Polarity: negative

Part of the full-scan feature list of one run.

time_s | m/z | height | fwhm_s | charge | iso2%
464 | 117.931 | 2.4e1 | 19 | - | -
464 | 162.984 | 1.6e1 | 9 | - | -
464 | 263.872 | 5.1e0 | 4 | - | -
464 | 480.101 | 2.0e0 | 6 | - | -
464 | 863.383 | 2.0e0 | 3 | - | -
464 | 603.325 | 5.1e0 | 4 | - | -
464 | 162.934 | 4.1e0 | 4 | - | -
464 | 509.263 | 3.0e0 | 5 | - | -
465 | 123.903 | 7.1e0 | 5 | - | -
465 | 229.024 | 6.1e0 | 4 | - | -
465 | 205.844 | 5.1e0 | 5 | - | -
466 | 170.837 | 6.1e0 | 4 | - | -
466 | 150.906 | 4.1e0 | 4 | - | -
466 | 425.106 | 5.1e0 | 5 | - | -
467 | 115.923 | 3.6e1 | 6 | - | -
467 | 206.976 | 1.9e1 | 5 | - | -
467 | 134.986 | 9.5e0 | 4 | - | -
467 | 178.975 | 8.1e0 | 5 | - | -
467 | 103.918 | 1.1e1 | 5 | - | -
467 | 125.929 | 9.1e0 | 5 | - | -
468 | 145.927 | 1.2e1 | 5 | - | -
468 | 173.868 | 1.0e1 | 5 | - | -
468 | 677.105 | 4.1e0 | 5 | - | -
468 | 118.908 | 3.8e0 | 4 | - | -
469 | 114.937 | 1.2e1 | 7 | - | -
469 | 163.914 | 4.1e0 | 3 | - | -
469 | 129.879 | 3.0e0 | 5 | - | -
469 | 562.114 | 8.1e0 | 3 | - | -
469 | 161.870 | 5.1e0 | 4 | - | -
469 | 564.142 | 3.0e0 | 5 | - | -
469 | 119.917 | 2.0e0 | 4 | - | -
470 | 178.979 | 1.2e1 | 4 | - | -
470 | 122.899 | 6.1e0 | 3 | - | -
470 | 567.277 | 3.0e0 | 4 | - | -
470 | 300.896 | 2.0e0 | 4 | - | -
471 | 100.934 | 2.2e1 | 19 | - | -
471 | 135.894 | 6.3e0 | 10 | - | -
471 | 138.018 | 3.0e0 | 10 | - | -
471 | 113.934 | 2.0e0 | 4 | - | -
472 | 562.103 | 1.3e1 | 3 | - | -
472 | 125.921 | 1.1e1 | 4 | - | -
472 | 147.894 | 6.1e0 | 3 | - | -
472 | 143.987 | 5.1e0 | 8 | - | -
472 | 127.944 | 3.0e0 | 7 | - | -
472 | 144.922 | 1.7e1 | 6 | - | -
472 | 118.926 | 8.3e0 | 5 | - | -
472 | 118.990 | 7.1e0 | 9 | - | -
472 | 137.883 | 1.0e0 | 5 | - | -
473 | 101.936 | 6.1e0 | 3 | - | -
473 | 853.460 | 4.1e0 | 5 | - | -
473 | 563.107 | 1.2e1 | 7 | - | -
473 | 118.994 | 7.1e0 | 7 | - | -
473 | 157.869 | 5.1e0 | 3 | - | -
474 | 141.867 | 7.1e0 | 5 | - | -
474 | 841.458 | 2.0e0 | 5 | - | -
474 | 217.864 | 1.2e1 | 5 | - | -
474 | 134.992 | 8.5e0 | 3 | - | -
474 | 199.807 | 7.0e0 | 4 | - | -
474 | 177.854 | 5.1e0 | 3 | - | -
474 | 1584.094 | 2.0e0 | 4 | - | -
475 | 174.871 | 1.1e1 | 4 | - | -
475 | 160.834 | 6.1e0 | 4 | - | -
476 | 145.931 | 1.5e1 | 4 | - | -
476 | 180.893 | 5.1e0 | 6 | - | -
476 | 159.856 | 5.1e0 | 6 | - | -
476 | 251.863 | 3.0e0 | 4 | - | -
476 | 105.937 | 2.0e0 | 5 | - | -
477 | 102.951 | 2.4e1 | 7 | - | -
477 | 127.873 | 1.8e1 | 8 | - | -
477 | 118.939 | 7.1e0 | 3 | - | -
478 | 134.896 | 1.7e1 | 9 | - | -
478 | 150.908 | 6.1e0 | 3 | - | -
478 | 125.930 | 1.3e1 | 4 | - | -
478 | 161.915 | 3.0e0 | 5 | - | -
479 | 117.928 | 2.7e1 | 17 | - | -
479 | 206.974 | 1.6e1 | 6 | - | -
479 | 173.872 | 1.3e1 | 4 | - | -
479 | 183.010 | 1.3e1 | 5 | - | -
479 | 262.858 | 6.9e0 | 5 | - | -
479 | 162.845 | 6.1e0 | 6 | - | -
479 | 124.892 | 4.3e0 | 4 | - | -
479 | 143.984 | 4.1e0 | 5 | - | -
480 | 162.987 | 1.2e1 | 10 | - | -
480 | 118.928 | 1.0e1 | 5 | - | -
480 | 473.101 | 6.1e0 | 3 | - | -
480 | 104.923 | 3.3e0 | 5 | - | -
481 | 617.028 | 3.0e0 | 4 | - | -
482 | 144.922 | 1.6e1 | 5 | - | -
482 | 127.878 | 1.5e1 | 3 | - | -
482 | 217.860 | 1.2e1 | 4 | - | -
482 | 101.939 | 9.1e0 | 7 | - | -
482 | 134.989 | 1.3e1 | 5 | - | -
482 | 145.933 | 7.4e0 | 2 | - | -
483 | 160.840 | 6.1e0 | 6 | - | -
483 | 272.784 | 4.1e0 | 7 | - | -
483 | 155.868 | 4.1e0 | 3 | - | -
484 | 102.949 | 2.6e1 | 7 | - | -
484 | 112.988 | 6.7e0 | 3 | - | -
484 | 125.877 | 2.6e1 | 5 | - | -
484 | 103.921 | 1.8e1 | 4 | - | -
485 | 144.920 | 1.1e1 | 4 | - | -
485 | 178.974 | 1.1e1 | 3 | - | -
485 | 262.863 | 1.0e1 | 4 | - | -
486 | 100.934 | 1.9e1 | 7 | - | -
486 | 473.122 | 7.1e0 | 4 | - | -
486 | 180.864 | 6.1e0 | 9 | - | -
486 | 153.874 | 4.7e0 | 3 | - | -
486 | 617.010 | 3.0e0 | 3 | - | -
487 | 517.097 | 1.4e1 | 3 | - | -
488 | 183.016 | 1.4e1 | 8 | - | -
488 | 617.019 | 4.1e0 | 3 | - | -
488 | 110.953 | 3.0e0 | 2 | - | -
489 | 125.871 | 2.7e1 | 6 | - | -
489 | 114.930 | 7.1e0 | 3 | - | -
489 | 1913.846 | 2.0e0 | 4 | - | -
489 | 124.891 | 2.0e0 | 3 | - | -
489 | 125.924 | 1.2e1 | 5 | - | -
489 | 223.925 | 4.1e0 | 3 | - | -
489 | 112.988 | 4.1e0 | 4 | - | -
490 | 143.867 | 5.3e0 | 6 | - | -
490 | 481.122 | 3.0e0 | 7 | - | -
491 | 178.976 | 7.1e0 | 2 | - | -
491 | 563.095 | 1.9e1 | 5 | - | -
491 | 217.867 | 1.1e1 | 3 | - | -
491 | 287.780 | 8.1e0 | 3 | - | -
492 | 145.930 | 1.7e1 | 4 | - | -
492 | 127.941 | 5.1e0 | 3 | - | -
492 | 173.867 | 1.2e1 | 6 | - | -
492 | 151.877 | 8.1e0 | 5 | - | -
492 | 134.985 | 7.1e0 | 7 | - | -
492 | 178.842 | 6.1e0 | 5 | - | -
492 | 118.910 | 4.4e0 | 3 | - | -
493 | 172.830 | 8.1e0 | 4 | - | -
493 | 165.905 | 7.1e0 | 5 | - | -
493 | 152.906 | 4.2e0 | 5 | - | -
493 | 232.037 | 2.0e0 | 3 | - | -
494 | 144.918 | 1.6e1 | 5 | - | -
494 | 174.871 | 8.9e0 | 3 | - | -
494 | 199.811 | 5.1e0 | 4 | - | -
494 | 144.874 | 4.1e0 | 5 | - | -
494 | 557.294 | 3.0e0 | 3 | - | -
494 | 127.871 | 1.9e1 | 9 | - | -
494 | 207.834 | 6.1e0 | 4 | - | -
495 | 125.875 | 2.9e1 | 14 | - | -
495 | 146.937 | 1.9e1 | 6 | - | -
495 | 352.848 | 6.1e0 | 4 | - | -
495 | 157.871 | 5.1e0 | 6 | - | -
495 | 129.937 | 2.0e0 | 4 | - | -
495 | 161.867 | 1.2e1 | 12 | - | -
495 | 101.933 | 9.5e0 | 10 | - | -
495 | 153.880 | 7.1e0 | 5 | - | -
495 | 553.069 | 3.0e0 | 7 | - | -
497 | 115.920 | 3.7e1 | 29 | - | -
497 | 206.972 | 1.9e1 | 5 | - | -
497 | 163.865 | 8.3e0 | 4 | - | -
497 | 534.098 | 5.1e0 | 5 | - | -
497 | 162.982 | 1.1e1 | 8 | - | -
498 | 162.838 | 1.3e1 | 3 | - | -
498 | 141.864 | 1.1e1 | 3 | - | -
498 | 135.904 | 9.8e0 | 7 | - | -
498 | 165.896 | 5.1e0 | 3 | - | -
498 | 197.809 | 1.2e1 | 7 | - | -
498 | 118.995 | 7.1e0 | 6 | - | -
498 | 212.918 | 2.0e0 | 3 | - | -
499 | 698.211 | 3.0e0 | 2 | - | -
499 | 102.950 | 2.5e1 | 3 | - | -
499 | 112.983 | 7.1e0 | 3 | - | -
500 | 134.890 | 1.5e1 | 14 | - | -
500 | 123.906 | 7.0e0 | 4 | - | -
500 | 190.875 | 5.1e0 | 2 | - | -
500 | 215.868 | 7.4e0 | 7 | - | -
500 | 196.888 | 3.0e0 | 3 | - | -
500 | 152.918 | 3.0e0 | 4 | - | -
500 | 161.907 | 2.0e0 | 4 | - | -
501 | 145.932 | 1.4e1 | 7 | - | -
501 | 172.828 | 8.7e0 | 8 | - | -
501 | 171.894 | 4.1e0 | 5 | - | -
501 | 132.871 | 3.0e0 | 5 | - | -
501 | 777.940 | 2.0e0 | 3 | - | -
501 | 998.390 | 2.0e0 | 4 | - | -
502 | 134.989 | 1.1e1 | 4 | - | -
502 | 146.941 | 1.4e1 | 5 | - | -
503 | 162.840 | 1.3e1 | 4 | - | -
503 | 134.896 | 1.2e1 | 5 | - | -
503 | 125.931 | 1.2e1 | 5 | - | -
503 | 662.597 | 2.0e0 | 3 | - | -
503 | 518.663 | 2.0e0 | 4 | - | -
503 | 279.779 | 2.0e0 | 4 | - | -
504 | 144.921 | 1.9e1 | 4 | - | -
504 | 206.973 | 1.6e1 | 4 | - | -
504 | 102.948 | 2.3e1 | 3 | - | -
504 | 117.930 | 1.9e1 | 10 | - | -
504 | 135.900 | 9.7e0 | 4 | - | -
504 | 198.875 | 4.1e0 | 5 | - | -
505 | 118.924 | 4.2e0 | 5 | - | -
505 | 307.836 | 3.0e0 | 5 | - | -
505 | 105.940 | 3.0e0 | 4 | - | -
505 | 559.284 | 2.0e0 | 5 | - | -
505 | 112.989 | 9.1e0 | 4 | - | -
505 | 290.800 | 2.0e0 | 6 | - | -
